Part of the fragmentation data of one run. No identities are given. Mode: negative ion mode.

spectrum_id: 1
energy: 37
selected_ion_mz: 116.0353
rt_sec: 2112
peakList:
- [89.0146, 100]
- [72.0683, 82]
- [72.3582, 53]
- [71.5638, 50]

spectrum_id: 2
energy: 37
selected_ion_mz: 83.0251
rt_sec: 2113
peakList:
- [83.0251, 100]
- [62.4872, 6]
- [65.3580, 5]

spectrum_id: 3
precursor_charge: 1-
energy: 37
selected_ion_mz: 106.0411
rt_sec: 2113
peakList:
- [59.0181, 100]

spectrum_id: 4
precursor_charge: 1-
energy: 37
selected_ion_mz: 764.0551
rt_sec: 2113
peakList:
- [78.9589, 100]
- [158.9254, 49]
- [294.9375, 17]
- [272.9571, 17]
- [642.0060, 16]
- [514.5078, 13]
- [433.3573, 13]
- [134.0467, 13]
- [645.5044, 13]
- [717.3875, 13]
- [410.3062, 12]
- [97.0313, 10]

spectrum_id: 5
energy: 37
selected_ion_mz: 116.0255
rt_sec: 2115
peakList:
- [89.0144, 100]
- [116.0256, 96]
- [82.7987, 19]
- [97.5022, 18]
- [71.4829, 17]
- [81.6267, 17]
- [73.2443, 16]
- [108.2640, 16]

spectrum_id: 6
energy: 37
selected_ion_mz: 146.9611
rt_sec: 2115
peakList:
- [118.9657, 100]
- [72.3711, 88]
- [128.6006, 79]
- [109.8547, 64]
- [142.5204, 61]
- [55.8352, 58]

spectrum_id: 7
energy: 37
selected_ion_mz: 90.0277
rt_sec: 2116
peakList:
- [57.8793, 100]
- [52.5960, 91]

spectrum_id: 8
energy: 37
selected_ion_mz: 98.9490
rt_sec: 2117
peakList:
- [98.9491, 100]
- [82.9542, 2]
- [73.2707, 1]
- [73.2746, 1]
- [86.3640, 1]

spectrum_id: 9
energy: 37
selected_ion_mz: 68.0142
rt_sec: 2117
peakList:
- [50.0034, 100]
- [68.0142, 90]
- [51.1213, 12]

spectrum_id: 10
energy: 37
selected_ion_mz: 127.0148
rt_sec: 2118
peakList:
- [126.9050, 100]

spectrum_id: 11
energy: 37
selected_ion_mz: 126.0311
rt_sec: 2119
peakList:
- [126.0308, 100]
- [57.0085, 65]
- [61.9042, 62]
- [72.8904, 58]
- [121.0928, 57]

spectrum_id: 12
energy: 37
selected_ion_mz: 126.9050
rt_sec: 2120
peakList:
- [126.9051, 100]

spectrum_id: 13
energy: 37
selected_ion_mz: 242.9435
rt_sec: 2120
peakList:
- [174.9563, 100]
- [146.9616, 80]
- [118.9664, 23]
- [52.9714, 5]

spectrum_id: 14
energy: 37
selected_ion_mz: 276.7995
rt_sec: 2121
peakList:
- [126.9052, 100]
- [276.7996, 76]

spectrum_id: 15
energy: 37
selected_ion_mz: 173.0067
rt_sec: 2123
peakList:
- [75.0088, 100]
- [154.9476, 25]

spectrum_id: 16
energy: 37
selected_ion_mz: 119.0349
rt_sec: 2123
peakList:
- [119.0359, 100]
- [72.9930, 34]
- [72.9472, 20]

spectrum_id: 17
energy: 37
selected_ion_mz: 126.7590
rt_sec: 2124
peakList:
- [126.9051, 100]

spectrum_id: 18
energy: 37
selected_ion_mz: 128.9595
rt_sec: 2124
peakList:
- [72.3407, 100]
- [91.9160, 44]

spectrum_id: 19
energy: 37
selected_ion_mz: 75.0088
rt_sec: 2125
peakList:
- [75.0088, 100]
- [72.9932, 7]

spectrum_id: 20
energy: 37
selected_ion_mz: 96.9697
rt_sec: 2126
peakList:
- [78.9590, 100]
- [69.0850, 7]
- [86.0223, 6]
- [88.9764, 6]

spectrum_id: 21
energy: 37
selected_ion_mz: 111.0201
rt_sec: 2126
peakList:
- [85.6294, 100]
- [98.7882, 99]
- [54.0969, 95]

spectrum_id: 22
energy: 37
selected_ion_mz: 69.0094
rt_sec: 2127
peakList:
- [69.0095, 100]
- [61.2950, 6]
- [52.9049, 6]

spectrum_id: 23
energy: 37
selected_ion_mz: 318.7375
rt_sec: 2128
peakList:
- [318.7385, 100]
- [126.9048, 28]
- [70.9358, 5]
- [53.9605, 5]

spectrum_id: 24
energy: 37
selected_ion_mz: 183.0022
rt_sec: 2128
peakList:
- [85.0043, 100]
- [112.9858, 67]
- [68.9957, 45]
- [92.9871, 10]

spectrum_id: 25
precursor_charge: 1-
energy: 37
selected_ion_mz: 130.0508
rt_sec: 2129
peakList:
- [70.9573, 100]

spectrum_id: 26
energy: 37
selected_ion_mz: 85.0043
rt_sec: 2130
peakList:
- [85.0044, 100]
- [72.6154, 4]
- [57.9932, 3]
- [53.3004, 2]
- [56.0117, 2]

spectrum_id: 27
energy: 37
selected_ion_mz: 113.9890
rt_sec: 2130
peakList:
- [101.3329, 100]
- [67.7911, 89]
- [97.5682, 89]

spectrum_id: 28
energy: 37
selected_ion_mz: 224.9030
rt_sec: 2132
peakList:
- [126.9051, 100]
- [224.9027, 5]

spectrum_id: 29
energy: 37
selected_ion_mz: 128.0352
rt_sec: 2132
peakList:
- [128.0357, 100]
- [66.2875, 10]
- [106.4775, 10]
- [68.3833, 9]
- [113.0028, 9]
- [92.1471, 9]

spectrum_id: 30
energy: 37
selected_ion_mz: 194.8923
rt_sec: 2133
peakList:
- [126.9051, 100]
- [194.8920, 4]

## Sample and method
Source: Mus musculus
Instrument: Thermo Q Exactive Plus Orbitrap
Time: 60 min after glutamine
Treatment: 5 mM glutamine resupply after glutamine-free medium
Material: primary hepatocytes
Genotype: GLS2 knockout
This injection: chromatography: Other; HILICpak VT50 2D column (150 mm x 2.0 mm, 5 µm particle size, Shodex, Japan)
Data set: GLS2KO vs WT mouse hepatocytes
Accession: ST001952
